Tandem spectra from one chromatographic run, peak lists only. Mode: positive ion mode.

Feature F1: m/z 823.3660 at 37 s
437.1940 100
409.1621 28
823.3647 27

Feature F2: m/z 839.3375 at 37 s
453.1675 100
425.1369 27
839.3443 16

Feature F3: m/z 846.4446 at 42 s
415.2126 100
432.2394 41
846.4416 30
119.0865 10
281.1395 5

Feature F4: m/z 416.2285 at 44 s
119.0859 100
120.0887 65
135.0791 13
88.1110 8
136.0841 7
107.0869 4
133.0662 3
399.2560 3

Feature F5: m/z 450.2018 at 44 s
405.1455 100
327.9554 35
433.1866 27
105.0716 26
144.9320 10

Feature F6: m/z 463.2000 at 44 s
463.2005 100
418.2205 28
59.0617 23
119.0879 8
342.0179 4
256.9620 3
238.9211 3
444.8560 2
135.0795 1

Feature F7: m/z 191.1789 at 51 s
191.1778 100
135.1143 60
113.9497 47
161.1031 26
133.1003 22
135.0936 20
91.0571 19
121.0985 16
119.0918 16
93.0720 14
146.0778 12
147.0937 9
121.0747 8
105.0665 7
131.0718 6
117.0682 5
107.0849 5
77.0370 4

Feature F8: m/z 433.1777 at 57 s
119.0864 100
416.2138 97
388.1895 92
328.9033 84
135.0795 63
311.0415 55
250.8965 49
370.8451 45
178.9576 41
120.0915 34
326.9238 28
310.9370 27
252.9732 25
268.9371 13

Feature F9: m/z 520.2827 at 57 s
520.2830 100
88.1128 39
503.3146 5
133.0850 2
355.9842 2
119.0859 2

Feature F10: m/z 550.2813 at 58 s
550.2776 100
505.2290 27
505.2125 18
105.0740 18
385.1619 17
399.1929 14
265.1085 11
119.0468 10
399.1708 8
533.2502 7
119.0882 5
392.0020 1

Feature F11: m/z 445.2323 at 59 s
445.2309 100
59.0643 19
296.9897 15
322.9720 5
401.1810 4
401.2015 4
204.9401 4
338.9196 4
236.9321 3
236.9614 2
280.9635 2
128.9604 1
280.9889 1
252.9828 1

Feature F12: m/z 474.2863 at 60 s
474.2808 100
88.1133 30
208.1074 9
457.2708 6
161.1309 4
119.0942 4
88.0750 3

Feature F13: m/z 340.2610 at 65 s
74.0984 100
340.2595 66
323.2121 6
98.9842 5

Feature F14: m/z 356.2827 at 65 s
88.1134 100
89.1173 56
90.1197 10
314.1677 7
273.0992 7
253.1512 4

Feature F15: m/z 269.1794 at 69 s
100.9888 100
269.1793 54
157.0506 47
98.9839 42
80.9733 19
212.1114 18
184.1192 17
99.9898 17
98.9930 8
57.0721 3

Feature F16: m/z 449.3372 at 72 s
449.3379 100
59.0638 85
342.9814 65
366.2222 60
222.9546 41
389.2245 31
366.1757 30
344.9577 29
284.9932 27
326.9296 21
88.1158 18
240.9836 18
103.0829 16

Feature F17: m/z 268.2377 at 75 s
268.2386 100
98.9843 98
143.1528 62
251.1863 38
209.1671 31
195.1240 23
126.0899 20
212.1101 20
155.0487 17
84.0796 17
152.1045 17
251.1240 16
185.1653 16
223.1105 15
108.0788 12
226.1535 11
80.9757 9
211.1078 9

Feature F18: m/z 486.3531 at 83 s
486.3557 100
88.1135 55
100.1118 4
451.3093 2
365.9958 2

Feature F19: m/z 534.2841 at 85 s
534.2868 100
489.2249 40
369.1739 17
105.0699 14
249.1109 8
383.1328 4
119.0513 3
207.9986 2
143.0826 2
83.0498 1

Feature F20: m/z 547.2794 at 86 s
547.2796 100
59.0632 13
530.3875 5
530.3680 5
119.0840 3
383.1300 3
403.2354 2
404.2393 2
404.2280 1
487.0569 1
291.2356 1
135.0820 1
121.0647 1
177.1073 1
165.0881 1
133.0890 1
89.0600 1

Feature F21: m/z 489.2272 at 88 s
489.2289 100
105.0717 36
322.9596 15
369.1737 9
119.0479 8
383.1565 7
297.0247 6
229.0775 5
111.0425 5
402.8893 5
278.8910 4
79.0551 3
384.9081 2
322.9177 2
238.9091 2

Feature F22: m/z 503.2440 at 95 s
503.2401 100
119.0855 28
105.0717 18
486.3449 7
338.9038 6
119.0497 5
293.0986 5
249.1073 4
421.2452 4
442.9852 3
382.9217 3
369.1542 3
336.8911 3
322.9211 3
318.8933 3
133.0633 3
458.9966 3
383.1485 2

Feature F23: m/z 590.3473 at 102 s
590.3457 100
88.1128 31
532.3394 20
473.2708 5
486.1973 4
530.1854 4
473.2469 3
503.2459 3
573.4009 2
146.9755 2
510.4443 1
588.4624 1
327.2957 1
530.2036 1
493.4127 1

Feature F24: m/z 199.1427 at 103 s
157.9749 100
98.9730 38
199.1432 38
116.9456 23
158.0099 21
180.9755 14
98.9611 12
57.9368 10
115.0503 9
113.9855 8
157.0965 8
156.0633 8
181.0258 7
140.0085 6
116.9257 5
98.0606 5
85.9531 5
157.9468 4

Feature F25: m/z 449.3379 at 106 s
449.3394 100
59.0626 48
362.2191 9
366.2491 4
361.2232 3
269.9790 3

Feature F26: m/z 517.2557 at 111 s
517.2605 100
458.2939 52
119.0834 22
457.3084 21
457.2873 12
104.1046 9
131.0004 6
510.3643 6
414.2515 6
327.2930 5
105.0677 4
161.0160 4

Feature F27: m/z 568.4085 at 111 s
510.3541 100
184.0729 13
568.4084 12
492.3438 8

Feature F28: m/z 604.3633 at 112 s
604.3618 100
88.1139 22
451.2126 10
532.3419 5
590.2896 4
563.2823 4
532.3134 1
104.1096 1

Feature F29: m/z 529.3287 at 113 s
529.3271 100
492.3457 15
104.1076 8
445.1991 6
162.9451 4
492.2650 3
327.2872 3
492.2923 2
433.2552 2
240.1024 2
490.7809 2
194.0409 1
86.0978 1
499.7873 1
433.1915 1
470.2570 1
489.2300 1
163.0132 1

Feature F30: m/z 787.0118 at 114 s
532.3350 100
473.2610 25
787.0048 17
533.3320 3

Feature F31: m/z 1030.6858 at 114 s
1030.6830 100
1019.6990 16
510.3530 6
532.3359 3
776.0123 1
524.3611 1
1020.7260 1
492.3397 1
1020.6848 1
184.0712 1

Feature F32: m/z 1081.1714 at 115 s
1081.1663 100
532.3375 48
1050.1647 13
473.2619 9
1041.6759 6
1041.7068 5
104.1095 3
1050.6647 2
1057.6509 2
613.4456 2
533.3397 2
1020.6112 2
1051.1700 2
954.5751 2
614.4592 2

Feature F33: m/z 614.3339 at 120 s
532.3372 100
614.3381 86
473.2629 42
451.2196 28
554.3172 14
104.1076 4

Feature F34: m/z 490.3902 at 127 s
490.3847 100
100.1119 69
407.2339 4
149.0226 3
83.0889 3

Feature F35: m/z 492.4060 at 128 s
475.2987 100
363.1711 92
102.1287 89
419.2334 72
307.1077 43
492.4039 29
251.0396 16
433.2715 15
411.1010 9
86.1028 7
124.9970 5
60.0819 4

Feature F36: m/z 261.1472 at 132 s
98.9748 100
220.0634 22
160.0427 22
141.0406 17
99.9814 17
141.0051 12
140.0006 10
96.9605 10
157.0146 9
140.9892 9
160.0001 8
158.9901 6
159.0368 5
220.0885 4
158.9990 3

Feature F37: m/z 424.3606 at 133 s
424.3660 100
407.3338 71
239.1489 68
133.0860 35
88.1147 9
89.0619 9
389.2711 8
407.2853 7
345.8800 6
177.1081 6
214.9926 6
195.1232 5
84.0788 4
149.0172 4
323.2412 4
149.0284 3

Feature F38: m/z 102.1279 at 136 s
102.1300 100
60.0483 39
60.0847 22
74.1003 2
58.0695 2
59.9066 2

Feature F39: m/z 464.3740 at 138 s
74.0985 100
343.0125 22
447.1098 7
429.0843 7
88.1137 5
149.0244 3
381.1867 3

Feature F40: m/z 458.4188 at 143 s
458.4252 100
88.1121 98
398.2963 35
397.2953 10
173.0381 6
121.0661 4

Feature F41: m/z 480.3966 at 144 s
480.3949 100
88.1134 79
89.1164 29
371.1049 13
463.1292 10
281.0529 8
207.0256 3

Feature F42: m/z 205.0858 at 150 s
118.0880 100
103.9546 87
163.9649 45
162.1248 36
85.0781 33
187.9868 29
160.9436 27
127.9516 24
118.9424 23
59.0769 5

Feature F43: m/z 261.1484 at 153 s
98.9759 100
140.0008 35
99.9778 31
201.0619 28
160.0334 28
141.0062 27
158.9950 18
159.0326 18
141.0366 18
175.9285 16
160.0027 14
201.0272 11
139.0046 9
200.9277 9
157.0056 9
219.9658 8
54.9878 7
140.9657 6

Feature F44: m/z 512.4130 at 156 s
512.4139 100
327.2007 55
495.3965 22
133.0829 14
177.1118 13
89.0608 10
430.2391 8
495.3852 3
105.1065 3
199.9860 2
184.0688 2

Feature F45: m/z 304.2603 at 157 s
304.2646 100
113.0603 92
287.1473 23
88.1143 8
262.9790 8
59.0622 7
287.1600 6
269.1662 5
199.1715 5
104.9893 5
175.0238 3

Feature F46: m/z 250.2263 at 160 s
250.2265 100
208.1781 51
166.1352 35
124.0877 25
167.1513 5
125.1099 4
59.0656 4
88.1136 4
107.0590 2

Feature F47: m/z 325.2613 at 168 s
208.1685 100
88.1132 81
180.1732 47
238.1550 34
308.2701 33
242.1853 30
220.9725 28
283.1780 25
226.1803 18
280.0972 18
224.1014 17
221.0071 17
265.0342 16
220.9599 16
84.0854 15
266.1903 13
114.0323 13
223.1079 12

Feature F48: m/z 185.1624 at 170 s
185.1637 100
84.0824 44
126.0915 23
143.0872 19
167.0687 13
168.0746 9
100.1111 9
58.0696 7
143.1252 6
101.1102 3
83.9983 3
84.0451 3
60.0471 3
141.0742 2
107.0839 2
102.9733 2

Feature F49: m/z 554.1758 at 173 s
371.1010 100
355.0697 73
554.1783 26
223.0636 25
281.0498 25
266.9983 23
207.0306 12
537.1456 9
297.0841 6
519.1411 5
341.0162 4
445.1151 3

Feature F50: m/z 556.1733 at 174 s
373.0998 100
357.0680 64
556.1727 44
371.1003 38
355.0691 27
372.0993 26
223.0648 24
283.0516 22
356.0693 21
268.9959 21
225.0606 16
539.1489 14
281.0512 14
266.9974 12
207.0305 12
447.1139 9
282.0494 9
267.9976 9

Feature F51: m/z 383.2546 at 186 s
383.2560 100
309.2114 53
323.2296 12
322.9697 4
59.0623 3
299.1454 3
365.2790 2
88.1199 2
338.1707 2
324.1909 2
308.2446 2

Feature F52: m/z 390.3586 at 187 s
390.3568 100
373.2964 14
349.0639 13
373.2307 11
316.2366 9
149.0180 8
307.1206 6
263.2421 5
315.2183 4
307.1738 4
355.2758 3
84.0826 3
179.1519 2
123.0402 2
96.0896 2

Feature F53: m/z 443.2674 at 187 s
443.2665 100
309.2106 92
383.2490 11

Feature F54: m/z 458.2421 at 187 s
458.2414 100
324.1811 52
440.2250 27
327.2870 25
205.9993 22
398.2202 14
398.3045 5
114.0896 3
398.2386 2
206.0226 2

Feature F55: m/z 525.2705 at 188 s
465.2482 100
525.2686 41
391.2149 21
367.2795 9
213.0069 9

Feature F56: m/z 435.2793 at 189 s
435.2846 100
367.2824 61
352.1968 16
127.0132 11
165.0387 9
256.9644 7
165.0264 4
321.1513 4
165.0200 3
109.0054 2
88.1107 2

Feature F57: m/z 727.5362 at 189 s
727.5401 100
309.2109 33
635.4953 32
653.5075 32
667.5223 29
383.2574 19
401.2536 19
443.2582 6
365.2345 5
415.2769 2
555.3874 2
381.9001 2
475.2798 1
667.2673 1
667.5526 1

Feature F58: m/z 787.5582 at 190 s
443.2653 100
787.5600 88
727.5380 30
309.2084 21
635.4911 8
383.2492 8
653.5086 7
401.2569 5

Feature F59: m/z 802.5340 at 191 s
742.5107 100
458.2464 62
327.2877 25
668.4833 19
724.4927 16
440.2440 14
802.5234 14
650.4514 9
324.1974 8
650.4936 6
398.2132 5
398.2339 5
440.2325 5
458.1942 5
706.5259 5
416.2326 4
324.1754 4
393.2914 3

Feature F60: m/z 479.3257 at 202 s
88.1133 100
89.1161 25
479.3240 18
59.0623 8

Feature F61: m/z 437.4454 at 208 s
392.2881 100
149.0235 75
150.0268 34
167.0341 14
280.1639 9
391.2833 8
279.1591 7
88.1130 6
168.0372 6
437.4451 5
262.1511 4
113.1337 4
350.3422 3
71.0886 3

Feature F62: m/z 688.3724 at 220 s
688.3675 100
671.3400 70
551.2840 59
503.3062 38
431.2220 27
549.2708 22
285.1703 12
431.2409 12
133.0851 9
671.4883 9
549.2448 8
403.2126 8
626.7147 6
111.0430 6
221.1394 5
105.0691 5
626.7770 5
465.1629 5

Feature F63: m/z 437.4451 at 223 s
392.2876 100
149.0229 72
150.0262 32
167.0327 13
391.2813 9
88.1121 9
280.1646 9
437.4469 6
168.0368 6
279.1577 6
262.1478 4
71.0879 4
113.1311 3
420.3233 3

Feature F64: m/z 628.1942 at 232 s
371.1008 100
355.0692 95
628.1938 64
445.1189 28
223.0629 25
266.9991 22
281.0509 21
341.0180 20
429.0888 17
593.1548 8
297.0816 7
207.0323 7
611.1655 5

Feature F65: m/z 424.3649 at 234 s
424.3625 100
239.1486 77
407.3420 46
133.0845 17
88.1113 10
89.0615 9
407.2209 7
337.2174 6
177.1178 5
182.9771 4
149.0251 4
325.2690 3
136.9747 3
295.1029 3

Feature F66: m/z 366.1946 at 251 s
279.0935 100
366.1948 34
88.1135 34
201.0475 13
223.1082 4
349.2939 4

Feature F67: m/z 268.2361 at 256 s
143.1532 100
268.2397 84
209.1653 61
126.0933 30
152.1047 28
251.1859 26
167.1571 19
108.0807 18
251.1489 17
149.0212 14
125.1019 14
117.0894 13
226.1163 12
84.0831 11
59.0518 10
88.1147 10
207.9122 10
73.0321 9

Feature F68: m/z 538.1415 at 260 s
281.0506 100
223.0634 95
207.0323 63
521.1215 50
538.1435 48
299.0654 16
503.0963 13
190.9987 9
297.0828 8
387.8929 8
147.0639 5
266.9983 5
310.8794 4
475.8669 4
477.8539 4
326.9783 4
477.9069 3

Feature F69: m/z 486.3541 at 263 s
486.3535 100
88.1126 52
365.9882 11
365.9450 5
426.0549 5
217.9638 4
322.0069 4
303.9968 3
426.1132 3
426.1627 3
260.0121 3
149.0207 3
399.2537 2
277.9144 2
403.2316 2

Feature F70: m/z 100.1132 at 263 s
100.1132 100
55.0572 95
83.0877 74
53.0440 5
58.0676 4

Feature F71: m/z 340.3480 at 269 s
340.3459 100
323.3174 19
102.1295 15
136.1193 9
220.0520 6
323.1664 6
84.0825 3
70.0770 3
155.0797 3
83.0892 2
69.0780 2
239.0946 2
164.1452 1
152.0113 1
101.1103 1

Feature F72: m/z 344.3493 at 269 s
327.0780 100
344.3521 44
327.0102 17
98.9866 12
233.0361 12
251.0020 8
327.1969 8
215.0268 8
174.9944 7
88.1150 5
229.1058 4
152.0623 4
251.0570 3

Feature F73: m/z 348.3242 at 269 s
348.3269 100
331.0024 37
98.9869 18
254.9937 17
183.9865 12
113.0650 7
176.9814 6
330.9904 5
228.0970 4
59.0609 3
113.0575 3
88.1116 1

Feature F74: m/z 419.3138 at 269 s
149.0248 100
419.3103 64
275.1673 33
85.1085 18
298.9539 15
71.0856 15
167.0333 13
358.9366 12
57.0745 5
127.1467 4

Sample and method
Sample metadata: run type: standard; method: reversed-phase LC-MS, positive mode, QTOF; material: lipid standards
Title: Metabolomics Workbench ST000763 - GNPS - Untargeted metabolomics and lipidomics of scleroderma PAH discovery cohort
